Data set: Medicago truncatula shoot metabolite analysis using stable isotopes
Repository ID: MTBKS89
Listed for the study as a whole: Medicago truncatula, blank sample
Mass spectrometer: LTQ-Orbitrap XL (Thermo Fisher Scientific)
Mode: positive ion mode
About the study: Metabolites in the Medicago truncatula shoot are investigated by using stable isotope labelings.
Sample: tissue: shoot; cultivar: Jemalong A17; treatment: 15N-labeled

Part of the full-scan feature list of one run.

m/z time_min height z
387.181 36.71 6.6e6 1
404.207 36.71 5.5e6 1
409.163 36.71 2.3e6 1
790.381 36.71 9.7e5 1
1155.559 37.27 6.3e6 1
923.501 37.78 2.3e6 1
327.087 38.09 1.1e6 1
315.087 39.60 1.4e6 1
479.291 40.53 9.3e5 1
358.369 41.08 1.4e6 1
374.364 41.44 8.4e5 1
213.149 41.98 1.7e6 1
583.416 42.28 1.2e6 1
455.291 43.91 9.4e5 1
338.342 45.98 1.1e6 1
775.537 46.84 3.0e6 1
937.590 46.84 1.2e6 1
757.526 46.84 1.1e6 1
613.484 46.86 1.2e7 1
954.617 46.86 6.5e6 1
782.571 46.86 5.4e6 1
758.571 46.86 4.2e6 1
959.572 46.86 3.0e6 1
738.508 48.03 2.2e6 1
226.159 48.32 9.9e5 1
284.295 48.67 1.7e6 1
310.311 49.17 1.7e6 1
687.519 49.39 1.2e6 1
825.478 49.62 1.1e6 1
611.281 50.86 1.6e6 1
610.284 50.86 8.1e5 -
280.264 51.48 5.9e6 1
733.561 51.68 1.9e6 1
829.509 51.97 1.8e6 1
824.554 51.97 9.9e5 1
733.561 53.03 3.1e6 1
732.564 53.03 1.1e6 -
820.595 54.15 1.0e6 1
613.484 54.22 1.7e6 1
792.563 54.39 4.2e6 1
797.519 54.48 2.2e6 1
811.498 55.01 1.7e6 1
282.280 55.10 9.2e6 1
628.196 55.35 8.0e5 1
1146.328 56.73 1.4e6 1
1121.625 56.89 1.7e6 1
569.299 56.93 5.7e6 -
